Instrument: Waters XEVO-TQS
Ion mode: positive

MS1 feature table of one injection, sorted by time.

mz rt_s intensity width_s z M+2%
145.405 425 7.4e7 16 - -
59.139 425 4.3e7 14 - -
58.883 425 4.2e7 8 - -
59.075 425 4.2e7 14 - -
147.326 427 5.6e7 16 - -
146.494 427 4.1e7 18 - -
363.572 427 2.7e7 8 - -
789.139 427 2.5e7 8 - -
656.167 429 3.0e7 24 - -
589.968 435 9.6e7 8 - -
678.255 435 9.6e7 8 - -
678.383 435 9.5e7 8 - -
590.736 435 9.4e7 8 - -
678.191 435 9.3e7 8 - -
678.319 435 9.3e7 8 - -
678.511 435 9.2e7 8 - -
678.447 435 9.0e7 8 - -
634.016 435 8.7e7 8 - -
722.301 435 6.9e7 8 - -
768.588 435 2.8e7 14 - -
502.447 437 6.5e7 10 - -
658.472 437 4.2e7 20 - -
658.344 437 4.2e7 14 - -
658.408 437 4.0e7 14 - -
658.728 437 3.8e7 22 - -
658.152 437 3.7e7 16 - -
658.280 437 3.4e7 16 - -
658.920 437 3.3e7 20 - -
658.600 439 4.4e7 20 - -
658.664 439 4.0e7 20 - -
657.960 439 3.7e7 22 - -
658.024 439 3.6e7 20 - -
658.856 439 3.5e7 18 - -
658.216 439 3.4e7 16 - -
658.984 439 3.2e7 18 - -
659.112 439 3.1e7 16 - -
659.176 439 2.6e7 16 - -
658.536 441 4.3e7 22 - -
658.792 441 4.0e7 20 - -
659.048 441 3.9e7 18 - -
657.896 441 3.7e7 22 - -
658.088 441 3.5e7 18 - -
659.240 441 3.0e7 16 - -
146.494 444 4.9e7 14 - -
768.652 444 2.9e7 18 - -
147.326 446 6.0e7 12 - -
672.877 446 4.0e7 12 - -
672.685 448 5.4e7 12 - -
673.069 448 4.7e7 10 - -
673.005 448 4.6e7 10 - -
672.941 448 4.6e7 12 - -
672.749 448 4.5e7 12 - -
672.813 448 4.2e7 12 - -
673.133 448 4.2e7 10 - -
673.197 448 3.8e7 8 - -
673.261 448 3.7e7 8 - -
628.574 450 5.2e7 16 - -
628.702 450 4.6e7 14 - -
628.958 450 4.0e7 10 - -
584.334 452 6.0e7 14 - -
584.270 452 5.7e7 16 - -
584.654 452 5.2e7 10 - -
584.142 452 5.1e7 10 - -
584.718 452 5.1e7 10 - -
584.014 452 4.4e7 10 - -
628.766 452 4.0e7 12 - -
540.286 454 6.6e7 10 - -
540.478 454 6.5e7 10 - -
540.414 454 6.5e7 12 - -
540.350 454 6.4e7 10 - -
540.222 454 6.0e7 10 - -
540.158 454 5.9e7 10 - -
540.542 454 5.8e7 10 - -
584.398 454 5.8e7 14 - -
540.606 454 5.7e7 10 - -
584.206 454 5.7e7 14 - -
540.093 454 5.6e7 12 - -
584.526 454 5.6e7 14 - -
628.126 454 5.2e7 31 - -
584.590 454 5.1e7 10 - -
539.966 454 4.7e7 8 - -
584.078 454 4.7e7 12 - -
628.638 454 4.6e7 18 - -
627.997 454 4.3e7 16 - -
584.782 454 4.1e7 8 - -
584.462 456 5.4e7 14 - -
540.030 456 4.9e7 8 - -
583.950 456 4.1e7 8 - -
627.933 456 3.4e7 12 - -
496.301 458 4.6e7 8 - -
642.467 460 5.2e7 8 - -
642.723 460 4.6e7 8 - -
642.274 460 4.6e7 8 - -
642.146 460 4.5e7 8 - -
642.659 460 4.2e7 8 - -
598.291 462 5.2e7 8 - -
598.227 462 4.7e7 8 - -
598.419 462 4.7e7 8 - -
598.547 462 4.6e7 8 - -
598.355 462 4.5e7 8 - -
598.611 462 4.4e7 8 - -
598.163 462 4.4e7 8 - -
598.035 462 3.6e7 8 - -
147.390 466 4.8e7 10 - -
146.430 468 3.6e7 8 - -
658.088 470 3.1e7 8 - -
657.896 472 3.5e7 12 - -
769.229 474 5.0e7 31 - -
769.165 474 4.9e7 33 - -
769.036 474 4.8e7 29 - -
769.101 474 4.6e7 33 - -
768.973 474 4.5e7 27 - -
744.901 474 4.2e7 31 - -
768.909 474 4.2e7 27 - -
657.832 474 4.1e7 12 - -
769.293 474 4.1e7 29 - -
769.357 474 3.9e7 24 - -
745.349 474 3.7e7 29 - -
657.960 474 3.3e7 12 - -
768.396 476 7.0e7 43 - -
768.588 476 6.2e7 37 - -
768.652 476 6.1e7 37 - -
768.268 476 6.1e7 47 - -
782.417 478 8.5e7 20 - -
734.849 478 8.0e7 39 - -
782.353 478 7.8e7 24 - -
734.017 478 7.8e7 37 - -
782.289 478 7.7e7 24 - -
782.545 478 7.7e7 22 - -
782.609 478 7.5e7 20 - -
782.673 478 7.5e7 12 - -
782.737 478 7.1e7 18 - -
782.225 478 6.9e7 33 - -
768.460 478 6.9e7 43 - -
768.332 478 6.5e7 45 - -
735.426 478 6.5e7 39 - -
768.524 478 6.5e7 39 - -
735.490 478 6.4e7 35 - -
782.161 478 6.3e7 18 - -
782.097 478 6.0e7 14 - -
768.204 478 6.0e7 45 - -
735.618 478 5.8e7 24 - -
768.716 478 5.7e7 35 - -
783.313 478 5.4e7 18 - -
783.249 478 5.2e7 18 - -
783.185 478 5.1e7 27 - -
768.076 478 5.0e7 33 - -
783.057 478 4.8e7 8 - -
783.121 478 4.7e7 18 - -
768.844 478 4.7e7 33 - -
768.012 478 4.3e7 22 - -
735.810 478 4.2e7 16 - -
744.004 478 4.0e7 27 - -
769.421 478 4.0e7 22 - -
769.485 478 3.7e7 22 - -
734.081 480 9.3e7 45 - -
734.786 480 9.1e7 41 - -
734.913 480 7.9e7 37 - -
762.763 480 7.8e7 37 - -
734.978 480 7.6e7 41 - -
782.481 480 7.4e7 29 - -
735.362 480 6.6e7 35 - -
735.554 480 6.0e7 33 - -
782.801 480 5.5e7 8 - -
782.865 480 4.9e7 14 - -
768.780 480 4.9e7 33 - -
735.682 480 4.9e7 18 - -
735.746 480 4.4e7 16 - -
654.439 480 4.1e7 59 - -
768.140 482 5.9e7 37 - -
762.634 484 8.7e7 47 - -
762.699 484 8.1e7 45 - -
762.827 484 6.4e7 39 - -
735.106 486 7.7e7 37 - -
735.234 486 7.4e7 35 - -
735.042 486 7.4e7 39 - -
735.298 486 6.7e7 37 - -
762.891 486 6.1e7 37 - -
759.818 486 5.4e7 33 - -
763.147 486 4.8e7 35 - -
763.019 486 4.8e7 33 - -
790.291 488 8.2e7 90 - -
735.170 488 7.7e7 37 - -
801.239 488 7.4e7 90 - -
802.263 488 7.2e7 51 - -
785.746 488 6.9e7 73 - -
802.327 488 6.5e7 53 - -
802.135 488 6.0e7 47 - -
763.083 488 4.9e7 29 - -
763.211 488 4.8e7 27 - -
801.175 490 6.8e7 53 - -
802.519 490 5.4e7 41 - -
762.955 490 5.1e7 33 - -
817.692 490 4.6e7 10 - -
763.275 490 4.2e7 29 - -
801.047 490 4.0e7 12 - -
358.321 492 7.3e7 84 - -
145.469 492 6.8e7 8 - -
802.199 492 6.5e7 49 - -
363.444 492 6.0e7 18 - -
802.007 492 5.7e7 45 - -
785.682 492 4.6e7 10 - -
358.257 492 4.3e7 8 - -
790.483 495 6.4e7 55 - -
801.943 495 6.0e7 43 - -
802.391 495 6.0e7 47 - -
363.508 495 4.8e7 10 - -
790.227 497 9.1e7 92 - -
811.930 499 5.0e7 29 - -
363.187 501 9.4e7 131 - -
801.559 501 9.1e7 67 - -
801.623 501 9.0e7 67 - -
812.058 501 8.9e7 90 - -
801.687 501 8.7e7 88 - -
801.431 501 8.2e7 80 - -
801.751 501 8.1e7 90 - -
824.414 501 7.2e7 33 - -
811.994 501 6.9e7 55 - -
824.478 501 6.8e7 35 - -
824.542 501 6.7e7 37 - -
824.286 501 6.4e7 37 - -
802.455 501 6.2e7 53 - -
824.222 501 5.6e7 37 - -
824.670 501 5.5e7 31 - -
802.583 501 5.3e7 37 - -
802.647 501 5.1e7 31 - -
801.495 503 8.8e7 88 - -
807.961 503 8.5e7 39 - -
801.367 503 8.2e7 90 - -
810.650 503 8.1e7 45 - -
363.315 503 7.8e7 104 - -
801.815 503 7.8e7 63 - -
801.303 503 7.7e7 90 - -
810.714 503 7.3e7 39 - -
824.350 503 6.6e7 35 - -
810.778 503 6.3e7 43 - -
801.879 503 6.2e7 49 - -
824.606 503 5.9e7 33 - -
802.071 503 5.9e7 39 - -
824.094 503 5.1e7 14 - -
744.645 505 9.3e7 27 - -
656.295 505 9.3e7 41 - -
656.167 505 9.2e7 24 - -
604.117 505 9.2e7 49 - -
656.103 505 9.1e7 16 - -
744.261 505 9.1e7 61 - -
744.197 505 8.9e7 57 - -
656.231 505 8.8e7 43 - -
790.035 505 8.7e7 90 - -
656.039 505 8.6e7 20 - -
744.709 505 8.4e7 57 - -
744.133 505 8.2e7 57 - -
790.355 505 7.6e7 94 - -
744.773 505 7.1e7 55 - -
744.069 505 6.8e7 59 - -
744.901 505 6.7e7 10 - -
745.093 505 6.7e7 51 - -
745.029 505 6.3e7 55 - -
744.837 505 6.2e7 10 - -
745.157 505 6.1e7 53 - -
745.221 505 5.8e7 53 - -
744.965 505 5.8e7 41 - -
655.911 505 5.8e7 45 - -
810.842 505 5.7e7 33 - -
824.734 505 5.6e7 14 - -
801.111 505 5.0e7 35 - -
630.174 507 9.0e7 27 - -
604.885 507 8.4e7 29 - -
630.943 507 8.1e7 20 - -
630.110 507 7.6e7 24 - -
631.583 507 6.3e7 8 - -
631.519 507 6.0e7 14 - -
605.526 507 5.8e7 12 - -
810.586 509 9.5e7 45 - -
630.751 509 9.4e7 24 - -
790.099 509 9.2e7 94 - -
630.815 509 9.0e7 27 - -
630.878 509 8.8e7 20 - -
604.821 509 8.5e7 31 - -
631.071 509 8.3e7 22 - -
631.327 509 7.8e7 18 - -
604.949 509 7.5e7 31 - -
790.419 509 7.3e7 53 - -
605.398 509 6.5e7 16 - -
811.162 509 5.9e7 51 - -
632.351 509 5.5e7 14 - -
605.141 511 8.3e7 22 - -
605.077 511 8.2e7 29 - -
605.205 511 7.7e7 27 - -
605.269 511 7.6e7 24 - -
605.013 511 7.5e7 33 - -
605.334 511 6.7e7 20 - -
811.226 511 6.4e7 51 - -
605.462 511 6.2e7 18 - -
631.199 513 8.8e7 24 - -
631.263 513 8.5e7 18 - -
631.007 513 7.7e7 20 - -
631.391 513 7.0e7 18 - -
631.455 513 6.9e7 14 - -
363.444 513 6.5e7 10 - -
145.469 515 9.5e7 10 - -
604.053 515 8.3e7 57 - -
147.454 515 6.4e7 8 - -
578.060 519 7.6e7 45 - -
603.221 521 8.9e7 45 - -
603.157 521 8.8e7 45 - -
603.093 521 8.6e7 47 - -
602.580 521 8.6e7 14 - -
602.324 521 8.4e7 41 - -
602.453 521 8.3e7 16 - -
602.196 521 8.2e7 45 - -
603.029 521 8.1e7 41 - -
602.388 521 8.1e7 35 - -
602.132 521 7.8e7 45 - -
602.260 521 7.7e7 45 - -
602.709 521 7.2e7 10 - -
602.965 521 7.2e7 14 - -
602.773 521 6.7e7 8 - -
603.477 523 9.0e7 41 - -
602.516 523 8.5e7 16 - -
603.285 523 8.5e7 45 - -
603.413 523 8.5e7 41 - -
603.349 523 8.4e7 45 - -
603.605 523 8.4e7 45 - -
603.541 523 8.4e7 41 - -
603.669 523 8.0e7 41 - -
602.645 523 7.8e7 10 - -
656.487 523 7.6e7 41 - -
576.651 523 6.7e7 33 - -
603.989 523 6.7e7 27 - -
603.797 523 6.6e7 29 - -
811.354 523 6.5e7 82 - -
268.933 525 9.2e7 18 - -
268.997 525 9.1e7 14 - -
846.245 525 9.1e7 49 - -
268.869 525 8.4e7 14 - -
603.733 525 7.1e7 37 - -
269.381 529 9.3e7 24 - -
269.189 529 9.2e7 24 - -
269.061 529 9.2e7 24 - -
269.445 529 9.0e7 24 - -
269.573 529 7.8e7 12 - -
269.317 531 9.5e7 24 - -
817.500 531 9.4e7 75 - -
817.564 531 9.4e7 49 - -
146.430 531 8.9e7 55 - -
269.509 531 8.8e7 14 - -
817.628 531 8.5e7 31 - -
269.637 531 7.6e7 8 - -
802.327 531 5.6e7 18 - -
796.373 531 5.1e7 12 - -
847.333 533 9.3e7 49 - -
576.331 533 8.2e7 43 - -
577.996 533 7.5e7 45 - -
578.188 533 6.6e7 24 - -
796.181 533 5.8e7 8 - -
796.309 533 5.5e7 10 - -
847.013 535 9.2e7 49 - -
147.454 535 8.6e7 8 - -
847.269 535 8.5e7 49 - -
358.321 535 7.2e7 16 - -
847.397 537 9.3e7 49 - -
144.381 537 8.4e7 53 - -
578.124 537 7.3e7 29 - -
363.379 537 6.9e7 31 - -
363.444 537 6.4e7 22 - -
577.932 539 7.1e7 39 - -
655.527 539 5.2e7 22 - -
599.123 539 4.7e7 14 - -
601.812 541 8.5e7 35 - -
847.077 541 7.5e7 45 - -
602.004 541 7.4e7 41 - -
602.068 541 7.4e7 41 - -
601.940 541 7.1e7 35 - -
655.399 541 6.0e7 20 - -
654.567 541 5.2e7 27 - -
657.384 541 5.2e7 24 - -
655.335 541 5.1e7 22 - -
599.507 541 5.0e7 14 - -
601.748 543 9.5e7 35 - -
847.525 543 8.4e7 47 - -
600.980 543 8.0e7 27 - -
601.876 543 7.0e7 35 - -
600.916 543 6.0e7 12 - -
602.516 543 5.3e7 12 - -
599.379 543 5.0e7 14 - -
656.423 543 4.9e7 18 - -
759.626 543 4.8e7 16 - -
599.571 543 4.7e7 14 - -
599.635 543 4.6e7 14 - -
759.369 543 4.3e7 20 - -
849.830 545 9.1e7 53 - -
847.589 545 8.9e7 47 - -
846.181 545 8.0e7 37 - -
785.490 545 7.4e7 39 - -
847.781 545 7.3e7 47 - -
785.554 545 7.3e7 39 - -
847.973 545 7.0e7 47 - -
785.618 545 6.9e7 43 - -
785.362 545 6.8e7 43 - -
